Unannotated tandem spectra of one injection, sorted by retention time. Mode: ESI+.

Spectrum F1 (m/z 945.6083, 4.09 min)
       m/z  rel. int.
  319.2412         55
  337.2532        164
  338.2573         53
  351.2300        188
  352.2365         60
  369.2413        223
  370.2451         62
  387.2498        131
  405.2642         73
  410.2667         88
  412.2827        778
  413.2862        191
  426.2589         60
  428.2785        144
  430.2937        401
  431.2957        105
  444.2698        137
  446.2894        121
  448.3009        149
  459.2052         54
  462.2838        340
  463.2881        118
  464.2964         99
  466.3139        125
  477.2084         78
  480.2932       1000
  481.2969        250
  482.3060         87

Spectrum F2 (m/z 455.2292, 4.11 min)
       m/z  rel. int.
   99.0071         78
  109.0991         60
  111.1165       1000
  112.1210         89
  117.0155         21
  127.0533         18
  127.1115         45
  129.1262        245
  157.0950         16
  158.0866         18
  159.1108         22
  173.1307         21
  177.0851         17
  180.9784        172
  181.9816         17
  184.0723         55
  187.1117         24
  198.9901        339
  199.1482         16
  199.9956         22
  200.9893         22
  211.1403         23
  253.2036         20
  281.1989         20
  309.1010         33
  323.1901         27
  341.2135         21
  453.2359         16

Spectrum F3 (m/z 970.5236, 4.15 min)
       m/z  rel. int.
  126.0220         17
  208.0631         14
  227.1431         19
  319.2406         35
  337.2503        186
  338.2541         50
  462.2657       1000
  463.2689        297
  464.2667         90
  465.2658         15
  480.2751        274
  481.2789         79
  482.2782         23
  498.2869        117
  499.2901         34
  500.2850         11
  516.2966         30
  517.2996         11

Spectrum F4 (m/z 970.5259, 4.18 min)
       m/z  rel. int.
  126.0221         20
  208.0609         15
  227.1422         15
  319.2412         30
  337.2511        186
  338.2542         54
  462.2652       1000
  463.2689        303
  464.2667         87
  465.2693         13
  480.2756        278
  481.2803         85
  482.2787         23
  498.2876        118
  499.2915         38
  500.2863         12
  516.2989         32

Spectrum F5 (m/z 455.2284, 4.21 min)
       m/z  rel. int.
   98.9982         63
   99.0135         94
  107.0824         72
  109.1009        594
  111.0979         56
  111.1178        238
  112.1215        100
  119.0828         87
  127.1103       1000
  128.1158        111
  129.1274        100
  145.1047        135
  151.0718         59
  151.1101         62
  159.1016         57
  171.1154         68
  180.9779         93
  184.0740        200
  198.9901        193
  199.1457         86
  211.1302         77
  217.0830         65
  217.1265         67
  254.1436         67
  265.1863         90
  281.1825         66
  287.1298         65
  366.2142         72

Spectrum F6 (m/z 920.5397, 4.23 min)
       m/z  rel. int.
  127.1133         40
  209.1317         41
  227.1416         48
  304.1886         42
  319.2404        111
  320.2404         33
  335.2355        106
  337.2487        457
  338.2537        120
  355.2603         55
  410.2674         88
  411.2697         44
  412.2826       1000
  413.2843        253
  414.2893         56
  428.2797         50
  430.2934        496
  431.2961        139
  444.2754         36
  446.2870         45
  448.3036        137
  449.3066         46
  462.2660        131
  463.2697         55
  464.2970         37
  466.3177        104
  467.3176         35
  480.2766         53

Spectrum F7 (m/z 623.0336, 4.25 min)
       m/z  rel. int.
  125.9913         44
  184.0719         46
  287.9469         50
  289.9441         60
  290.9279         41
  331.9517        122
  351.9596         84
  353.9532         48
  373.9619         38
  393.9683        189
  395.9629         38
  413.9770        131
  415.9712        112
  455.9884        186
  457.9821         70
  475.9935        186
  477.9897        352
  478.9854         43
  540.0060        931
  541.0090        113
  558.0178        317
  623.0327       1000

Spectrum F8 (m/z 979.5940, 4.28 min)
       m/z  rel. int.
  305.2085         23
  319.2421         22
  335.2369         85
  336.2380         28
  337.2493        171
  338.2560         45
  353.2441         44
  371.2546         23
  410.2674         72
  411.2723         27
  412.2817         27
  428.2786        140
  429.2808         41
  430.2912         32
  446.2894        398
  447.2917        104
  448.2912         25
  462.2654       1000
  463.2680        278
  464.2971        368
  465.3013        116
  466.3002         24
  480.2763        387
  481.2786        116
  482.2821         27
  498.2872        201
  499.2866         53
  516.2969         68

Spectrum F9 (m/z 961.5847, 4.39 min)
       m/z  rel. int.
  309.2557         96
  310.2599         22
  319.2418         24
  335.2344         18
  337.2516         80
  338.2436         19
  355.2623        204
  356.2664         50
  373.2714         65
  410.2697         26
  412.2843        111
  413.2832         34
  428.2787         42
  430.2929         87
  431.2971         27
  446.2856         99
  447.2926         31
  448.3058         29
  462.2648         67
  463.2718         21
  464.2984         86
  465.3005         25
  480.2760        695
  481.2791        193
  482.2715         54
  498.2870       1000
  499.2899        274
  500.2886         66

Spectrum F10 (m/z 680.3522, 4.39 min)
       m/z  rel. int.
   99.0404         44
  104.1049         48
  133.0852        291
  143.0338        449
  144.0359         40
  145.0494        316
  177.1117        230
  178.9982         46
  184.0706        182
  206.9975        323
  225.0072       1000
  226.0061         43
  227.0028         66
  233.1044         40
  251.0171         81
  255.1580        857
  256.1604         86
  257.1768         39
  269.0322         89
  327.1982         49
  337.1283        249
  337.2583         45
  338.1356         52
  339.0815         44
  371.2302         90
  393.2073         55
  475.2114         69
  663.3311         60

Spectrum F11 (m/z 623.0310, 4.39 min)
       m/z  rel. int.
  125.9925         56
  184.0729         60
  274.9294         44
  287.9464         44
  289.9427         61
  291.9371         54
  309.2560         68
  331.9523        133
  337.2472         45
  351.9583         98
  353.9526         43
  355.2628         76
  373.9617         46
  393.9691        242
  395.9655         43
  413.9716        148
  415.9687        138
  448.3007         54
  455.9880        216
  457.9820         50
  475.9938        254
  477.9891        423
  478.9892         63
  540.0057       1000
  541.0080        150
  558.0179        346
  559.0190         49
  623.0319        986

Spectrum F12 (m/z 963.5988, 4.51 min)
       m/z  rel. int.
  126.0207         11
  157.1010         12
  317.2252         20
  335.2352        135
  336.2388         33
  339.2664         36
  353.2461         35
  354.2480         11
  371.2560         36
  389.2648         14
  410.2669        241
  411.2704         70
  412.2796         19
  428.2769        177
  429.2823         54
  430.2904         17
  446.2887        142
  447.2907         38
  464.2838       1000
  465.2880        284
  466.2831         78
  467.2842         11
  482.2911        134
  483.2941         37
  484.2917         13
  500.3031        104
  501.3071         30

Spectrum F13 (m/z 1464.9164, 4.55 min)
       m/z  rel. int.
  412.2811        116
  413.2862         35
  430.2944        285
  431.2970         73
  448.3046        322
  449.3093         90
  464.2809        296
  465.2848         76
  466.3148       1000
  467.3192        346
  468.3199         53
  482.2930        245
  483.2941         74
  484.2986         23
  500.3029        695
  501.3056        218
  502.3083         55
  503.3065         18
  931.6326         71
  932.6295         44
  965.4282         30
  965.6172        604
  966.6197        367
  967.6213        124
  968.6228         42
  999.6055        131
 1000.6074         77
 1001.6102         34

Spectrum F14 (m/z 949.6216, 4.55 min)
       m/z  rel. int.
  319.2401         28
  337.2510        138
  338.2519         35
  412.2833        917
  413.2866        287
  414.2911         42
  430.2932        900
  431.2963        283
  432.2991         45
  448.3037        483
  449.3075        152
  450.3112         22
  464.2828         79
  465.2839         22
  466.3138       1000
  467.3181        317
  468.3213         55
  482.2958         17
  483.3419         36
  484.3479         11
  488.2978        263
  489.3026         36
  500.3014         20
  504.2641         22
  931.6265         38
  932.6300         29

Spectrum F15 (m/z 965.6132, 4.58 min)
       m/z  rel. int.
  158.0813         12
  227.1429         16
  319.2401         43
  320.2451         11
  337.2513        192
  338.2542         53
  339.2658         34
  412.2827       1000
  413.2868        292
  414.2911         39
  430.2926        691
  431.2968        194
  432.2993         29
  448.3034        249
  449.3060         69
  450.3101         12
  464.2815        759
  465.2852        225
  466.3125        274
  467.3165         85
  468.3257         13
  482.2920        141
  483.2964         40
  484.2903         11
  500.3016        119
  501.3051         35
  965.6219         14

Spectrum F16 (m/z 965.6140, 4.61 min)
       m/z  rel. int.
  158.0811         15
  227.1423         14
  319.2408         41
  320.2447         13
  337.2500        201
  338.2551         49
  339.2659         37
  412.2825       1000
  413.2859        293
  414.2893         46
  430.2927        630
  431.2962        181
  432.3020         29
  446.2902         12
  448.3030        234
  449.3073         65
  464.2809        879
  465.2843        248
  466.3116        262
  467.3161         67
  468.3223         13
  482.2918        155
  483.2948         44
  484.2922         12
  500.3021        121
  501.3047         35
  502.3014         12
  965.6184         11

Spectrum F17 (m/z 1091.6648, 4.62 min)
       m/z  rel. int.
  204.0893         24
  339.2653         37
  340.2678         11
  412.2836         71
  413.2907         15
  414.2982       1000
  415.3026        307
  416.3044         53
  430.2921         45
  431.3066         16
  432.3091        519
  433.3118        163
  434.3158         23
  448.3087         14
  450.3206        418
  451.3214         95
  452.3145         13
  464.2833         44
  465.2693         13
  466.3179         30
  482.2944         13
  500.2980         16
  590.3318         90
  591.3401         25
  608.3390         95
  609.3426         36
  626.3507        160
  627.3595         62

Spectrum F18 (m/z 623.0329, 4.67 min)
       m/z  rel. int.
  125.9921         45
  184.0716         35
  269.9361         37
  287.9453         38
  289.9409         66
  290.9279         43
  331.9526        115
  333.9481         35
  351.9585         80
  353.9542         42
  373.9631         37
  391.9771         35
  393.9676        194
  413.9758        145
  414.3000         84
  415.9740        124
  455.9865        186
  457.9826         55
  475.9925        205
  477.9890        339
  478.9881         58
  540.0054        896
  541.0107        135
  558.0141        328
  559.0211         42
  623.0314       1000

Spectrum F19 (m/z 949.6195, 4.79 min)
       m/z  rel. int.
  215.1804         24
  309.2551         25
  321.2547         30
  337.2519         38
  339.2672        112
  340.2694         30
  355.2632         42
  412.2830        195
  413.2878         63
  414.2980        842
  415.3010        255
  416.3035         37
  430.2920        195
  431.2940         62
  432.3076        306
  433.3111        102
  446.2910         24
  448.3038        366
  449.3083        126
  464.2816       1000
  465.2835        303
  466.3087        162
  467.3144         53
  482.2925        136
  483.2954         58
  488.2957         55
  500.3039         96
  501.3061         27

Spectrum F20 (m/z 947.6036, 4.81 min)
       m/z  rel. int.
  184.0727         11
  215.1743         13
  309.2568        122
  310.2596         43
  319.2390         11
  337.2514         48
  338.2512         20
  355.2606        216
  356.2651         48
  373.2729        116
  374.2770         33
  375.2869         10
  412.2756         23
  413.2815         12
  430.2926        167
  431.2489         15
  431.2935         47
  448.3032       1000
  449.3076        276
  450.3105         50
  464.2814        157
  465.2844         43
  466.2858         15
  470.2902         11
  482.2974         18
  500.2899         13
  500.3099         15

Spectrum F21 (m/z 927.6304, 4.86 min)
       m/z  rel. int.
  184.0723         73
  309.2569         79
  319.2398         77
  337.2507        303
  338.2538         95
  355.2605        171
  356.2629         51
  373.2742         92
  412.2839        315
  413.2808         81
  414.3016        101
  426.2983       1000
  427.2999        263
  428.3001         57
  430.2924        366
  431.2966         78
  444.3080        392
  445.3108        113
  446.2900        118
  448.3034        746
  449.3075        225
  462.3148        118
  463.3230         38
  466.3153         94
  480.3274        129
  481.3324         47
  488.3005         46
  518.3240         68

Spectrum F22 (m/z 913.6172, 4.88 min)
       m/z  rel. int.
  104.1063         31
  184.0727        403
  309.2553         96
  310.2594         38
  337.2512        133
  338.2550         29
  355.2605        152
  356.2627         44
  373.2729         96
  374.2776         32
  390.2988         45
  412.2827        397
  413.2870        106
  414.2989        149
  415.3004         39
  430.2930        372
  431.2966         94
  432.3049         70
  446.2903         30
  448.3032       1000
  449.3090        296
  450.3120         48
  466.3134         62
  470.2865        230
  471.2903         43
  518.3224        347
  519.3260         84
  536.3323         62

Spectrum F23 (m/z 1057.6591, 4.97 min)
       m/z  rel. int.
  158.0810         15
  309.2564         66
  310.2603         19
  319.2402         18
  323.2693         16
  337.2502         67
  338.2570         19
  341.2812         37
  355.2604        113
  356.2651         27
  373.2704         72
  374.2739         19
  412.2828        313
  413.2864         96
  414.2985         69
  416.3133        792
  417.3169        219
  418.3205         35
  430.2932        404
  431.2976        118
  432.3041         39
  434.3241        221
  435.3283         54
  448.3028       1000
  449.3056        293
  450.3104         48
  592.3408         24
  610.3572         32

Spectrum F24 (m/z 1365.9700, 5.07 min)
       m/z  rel. int.
  412.2848         66
  413.2954         31
  414.2982        556
  415.3018        163
  416.3063         28
  430.2929        175
  431.3039         72
  432.3088       1000
  433.3124        257
  434.3161         48
  448.3032        423
  449.3077        150
  450.3192        776
  451.3226        230
  452.3274         39
  464.2984         35
  465.3242         32
  466.3153        176
  467.3213         61
  470.2877        141
  472.3031        100
  897.6191         41
  898.6403         34
  899.6367        131
  900.6360         76
  901.6428         29
  915.6357         28
  916.6538         55

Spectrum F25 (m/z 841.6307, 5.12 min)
       m/z  rel. int.
  158.0836         20
  161.1375         11
  184.0725         28
  215.1813         25
  229.1949         15
  252.1581         17
  304.1946         13
  318.2105         10
  321.2533         31
  322.2412         12
  339.2064         12
  339.2661         89
  340.2707         25
  355.2549         11
  392.2542         11
  414.2985       1000
  415.3011        312
  416.3095         27
  430.2921         10
  432.3064        145
  433.3111         57
  434.3191         17
  450.3217         90
  451.3187         35
  472.3068         15

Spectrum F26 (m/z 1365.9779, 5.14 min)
       m/z  rel. int.
  414.2981        168
  415.3018         43
  432.3089        199
  433.3138         57
  450.3189       1000
  451.3234        299
  452.3248         42
  461.2196         11
  466.3131         17
  467.3410         24
  472.3031        144
  473.3041         31
  899.6370        206
  900.6392        134
  901.6456         38
  921.6205         49
  922.6225         13
  937.5881         30
  938.5928         19

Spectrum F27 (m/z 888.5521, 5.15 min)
       m/z  rel. int.
  161.1339         13
  198.1137         11
  203.1795         11
  215.1783         17
  224.1285         11
  229.1647         12
  229.1949         10
  243.2092         13
  266.1702         15
  278.1781         16
  304.1912         15
  321.2575         26
  322.2544         10
  339.2666        107
  340.2655         32
  414.2975       1000
  415.3014        284
  416.3020         45
  432.3083        142
  433.3113         36
  450.3180         42
  451.3210         14

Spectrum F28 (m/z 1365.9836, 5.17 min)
       m/z  rel. int.
  414.2983        180
  415.3015         58
  432.3090        203
  433.3136         66
  450.1589         11
  450.3195       1000
  451.3224        280
  452.3237         44
  466.3153         16
  467.3299         16
  472.3014        127
  473.3041         16
  899.6364        192
  900.6415        109
  901.6430         31
  916.6620         15
  917.6627         10
  921.6171         42
  922.6219         11
  937.5916         26
  938.5835         16

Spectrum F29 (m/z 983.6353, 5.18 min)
       m/z  rel. int.
  104.1064        126
  184.0730        406
  185.0757         22
  258.1088         12
  414.2985         25
  516.2988         13
  518.2519         20
  518.3233        134
  519.3218         29
  520.3483         20
  534.3182        459
  535.3185        152
  536.3335       1000
  537.3375        256
  538.3467         48

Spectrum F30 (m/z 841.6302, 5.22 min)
       m/z  rel. int.
  158.0809         15
  215.1774         24
  229.1620         12
  252.1608         11
  304.1880         10
  321.2555         45
  322.2595         12
  339.2657        149
  340.2696         38
  356.2931        470
  357.2954        114
  358.2976         16
  374.3027         67
  375.3027         17
  392.3142         54
  393.3192         12
  414.2976       1000
  415.3011        288
  416.3080         44
  432.3092        170
  433.3115         51
  450.3201         87
  451.3230         26

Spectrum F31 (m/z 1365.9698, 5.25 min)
       m/z  rel. int.
  414.2983        276
  415.3015         83
  416.3025         11
  432.3087        288
  433.3125         81
  434.3170         14
  448.3048         21
  450.3187       1000
  451.3228        287
  452.3256         46
  466.3151         34
  467.3153         10
  472.3018         19
  899.6379         91
  900.6414         55
  901.6439         17
  916.6532         54
  917.6574         33
  918.6547         11

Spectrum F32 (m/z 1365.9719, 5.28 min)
       m/z  rel. int.
  412.2843         26
  414.2989        267
  415.3017         75
  430.2927         42
  432.3081        245
  433.3108         84
  434.3130         16
  448.3033         58
  449.3052         13
  450.3197       1000
  451.3239        305
  452.3244         46
  462.3391         32
  463.3370         13
  464.3361         13
  466.3153        137
  467.3203         46
  472.3033        112
  473.3027         25
  899.6399        136
  900.6404         81
  901.6423         23
  915.6344         30
  916.6468         33
  917.6425         15
  921.6157         25
  937.5958         25
  938.5829         13

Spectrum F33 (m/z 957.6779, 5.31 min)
       m/z  rel. int.
  184.0729        115
  339.2693         49
  379.2968        133
  380.3078         31
  414.2976        738
  415.3018        182
  416.3122         29
  432.3084        151
  433.3111         59
  450.3225        115
  451.3232         31
  452.3135         43
  454.3303       1000
  455.3321        336
  456.3326         45
  470.3140         27
  472.3385        870
  473.3424        259
  474.3466         56
  488.2794         52
  489.2910         22
  490.3492        153
  491.3526         56
  506.2857         88
  507.2986         23
  508.3107         31
  508.3637        162
  509.3647         49

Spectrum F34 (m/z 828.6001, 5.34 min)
       m/z  rel. int.
  184.0737        131
  215.1795         23
  243.1681         13
  252.1627         18
  304.1770         17
  321.2170         17
  321.2574         52
  332.2139         13
  339.2675        125
  340.2713         25
  355.2577         13
  373.2719         28
  375.2165         14
  377.2204         28
  379.2382         12
  379.2722         19
  391.2859         12
  393.2180         15
  412.2881         13
  414.2983       1000
  415.3023        305
  416.3049         49
  432.3086        133
  433.3090         53
  450.3200         70
  451.3209         16
  472.2964         31
  486.2791         28

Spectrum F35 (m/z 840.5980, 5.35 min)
       m/z  rel. int.
  158.0803         11
  215.1783         13
  321.2566         28
  339.2664         84
  340.2701         22
  414.2979       1000
  415.3012        276
  416.3053         43
  432.3084        190
  433.3118         52
  450.3186        111
  451.3222         32

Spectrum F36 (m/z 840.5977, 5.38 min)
       m/z  rel. int.
  158.0800         11
  184.0727         16
  215.1783         15
  304.1875         11
  321.2557         34
  339.2660         98
  340.2689         24
  356.2940         15
  414.2978       1000
  415.3014        281
  416.3036         40
  432.3088        170
  433.3095         46
  450.3187         86
  451.3235         24

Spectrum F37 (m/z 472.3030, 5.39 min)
       m/z  rel. int.
  104.1059        130
  105.1104         47
  124.9993         66
  126.0029         11
  184.0726       1000
  185.0755        322
  186.0787         86
  243.1773         11
  258.1096         19
  259.1186         13
  285.2428         19
  286.2433         51
  287.2504         16
  321.2538         13
  339.2659         17
  340.2693         12
  397.2693         87
  398.2799         25
  414.3067         34
  415.2997         11
  451.2994         29
  452.3036         13
  454.2890         69
  455.2952         22
  469.3086         75
  470.2990         43
  472.3010        798

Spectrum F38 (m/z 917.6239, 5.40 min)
       m/z  rel. int.
  104.1069         87
  184.0726        238
  185.0757         13
  339.2659         16
  412.2819         27
  414.2980        238
  415.3019         98
  416.3033         15
  430.2888         15
  432.3083         61
  433.3122         23
  450.3061         84
  451.3149         24
  468.3056       1000
  469.3093        235
  470.3082         43
  472.3008        125
  473.3062         15

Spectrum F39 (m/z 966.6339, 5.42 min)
       m/z  rel. int.
  158.0817         12
  184.0724        142
  215.1785         11
  321.2555         24
  339.2678         62
  340.2685         13
  414.2973       1000
  415.3002        302
  416.3066         41
  432.3084        302
  433.3109         87
  434.3154         12
  448.3054         21
  450.3195        238
  451.3226         68
  463.2846         29
  464.2909         14
  468.3072         21
  481.2951         19
  482.3077         10
  518.3222         69
  519.3227         21

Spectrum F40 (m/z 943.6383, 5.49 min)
       m/z  rel. int.
  184.0727       1000
  185.0771         66
  339.2653         33
  414.3014         31
  415.3033         10
  428.3142        445
  429.3166        120
  430.3117         18
  446.3243        173
  447.3285         49
  464.3346        186
  465.3379         60
  466.3278         11
  476.3114         24
  486.3168         27
  494.3230        477
  495.3247        120
  496.3255         19

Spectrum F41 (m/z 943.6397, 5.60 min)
       m/z  rel. int.
  104.1072         95
  184.0731        260
  185.0764         17
  476.3112         55
  477.3172         14
  494.3224       1000
  495.3254        256
  496.3287         42

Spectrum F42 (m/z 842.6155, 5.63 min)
       m/z  rel. int.
  158.0798         14
  184.0731        151
  185.0751         11
  215.1831         20
  321.2575         30
  337.2515         41
  339.2656         83
  340.2667         19
  355.2599         15
  369.2759        512
  370.2793         75
  387.2021         16
  387.2873        303
  388.2918         53
  405.2972         17
  414.2982       1000
  415.3018        283
  416.3080         51
  417.2225         22
  430.2907         12
  432.3073        187
  433.3108         57
  445.2881         24
  446.2965         26
  448.3027         31
  449.3046         15
  450.3183        124
  451.3237         42

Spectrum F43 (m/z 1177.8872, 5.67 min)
       m/z  rel. int.
  184.0745         10
  339.2668         59
  340.2692         16
  357.2760       1000
  358.2800        256
  359.2832         32
  375.2867        202
  376.2902         51
  393.2980         20
  520.3375         12
  767.5850         22
  768.5821         13
  785.5906        109
  786.5930         58
  787.6003         17

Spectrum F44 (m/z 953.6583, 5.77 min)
       m/z  rel. int.
  104.1065        125
  105.1086         10
  184.0724        350
  185.0760         18
  258.1084         12
  502.3254         62
  503.3257         20
  520.3363       1000
  521.3393        289
  522.3422         54

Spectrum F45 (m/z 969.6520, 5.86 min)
       m/z  rel. int.
  104.1072         99
  184.0727        322
  185.0763         22
  258.1104         10
  337.2712         10
  459.2473         19
  502.3275         43
  503.3349         13
  518.3198         61
  519.3264         19
  520.3375       1000
  521.3409        259
  522.3458         45
  542.3198         20
  543.3207         11
  544.3355         10

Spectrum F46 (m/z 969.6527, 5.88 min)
       m/z  rel. int.
  104.1074        343
  105.1069         15
  184.0727        543
  185.0759         25
  258.1088         16
  313.2578         11
  459.0977         12
  459.2464        340
  460.1921         14
  460.2483         62
  461.2473         18
  478.3202         21
  496.2399         13
  496.3380        266
  497.3397         53
  502.3242         59
  503.3280         11
  518.3195       1000
  519.3231        248
  520.3383        845
  521.3438        181
  522.3466         26

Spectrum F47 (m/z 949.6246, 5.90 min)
       m/z  rel. int.
  104.1068        123
  184.0725        368
  185.0751         26
  258.1105         11
  478.3278         53
  479.3309         24
  496.1673         14
  496.3368       1000
  497.3400        315
  498.3422         65

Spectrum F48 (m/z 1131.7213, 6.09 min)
       m/z  rel. int.
  104.0811         12
  104.1076        120
  105.1116         11
  184.0730        834
  185.0771         33
  485.2668         14
  496.3372         35
  497.3374         17
  504.3412         42
  505.3509         15
  518.3180         13
  520.3373         35
  522.3538       1000
  523.2357         11
  523.3574        301
  524.3596         43
  544.3367         47
  545.3307         12
  608.3953         13
  610.3713        578
  611.3749        175
  612.3837         31
  624.3939         12
  664.4138         11
  666.4049         12
  686.3999         24
 1129.7048         13
 1131.7223        125

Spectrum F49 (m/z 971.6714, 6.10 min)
       m/z  rel. int.
  104.1071        130
  184.0734        427
  185.0756         32
  339.2874         77
  340.2877         19
  414.2988         10
  419.2542         20
  459.2495         15
  485.2622         14
  496.3406         20
  504.3461         45
  505.3544         14
  506.2897         19
  518.3201         48
  519.3204         24
  520.3368        109
  521.3436         28
  522.3542       1000
  523.3566        271
  524.3005         37
  524.3604         49
  544.3340         21

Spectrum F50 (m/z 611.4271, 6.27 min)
       m/z  rel. int.
  104.1061         14
  125.0027         13
  141.0184         10
  149.1355         13
  184.0733        537
  185.0801         34
  227.1964         11
  277.2176         16
  317.2072       1000
  318.2112        204
  319.2158         36
  323.2691         18
  324.2733         11
  341.2780         19
  416.3072         28
  469.3432         18

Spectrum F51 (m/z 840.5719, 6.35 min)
       m/z  rel. int.
  104.1060         70
  146.9819        239
  164.9924         16
  184.0728       1000
  185.0755         61
  255.2295         18
  293.2101         15
  339.2628         20
  341.3039        194
  342.3067         27
  414.2940         65
  415.3070         28
  459.2460         27
  485.2628         67
  486.2635         15
  487.2782        476
  488.1999         16
  488.2792        148
  489.2851         18
  518.3167         44
  542.3217         28
  544.3309         76
  545.3397         23
  546.3503        641
  547.3550        202
  548.3550         35
  661.4651         19
  785.4583         20

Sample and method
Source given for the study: animalia
Instrument: maXis
Preparation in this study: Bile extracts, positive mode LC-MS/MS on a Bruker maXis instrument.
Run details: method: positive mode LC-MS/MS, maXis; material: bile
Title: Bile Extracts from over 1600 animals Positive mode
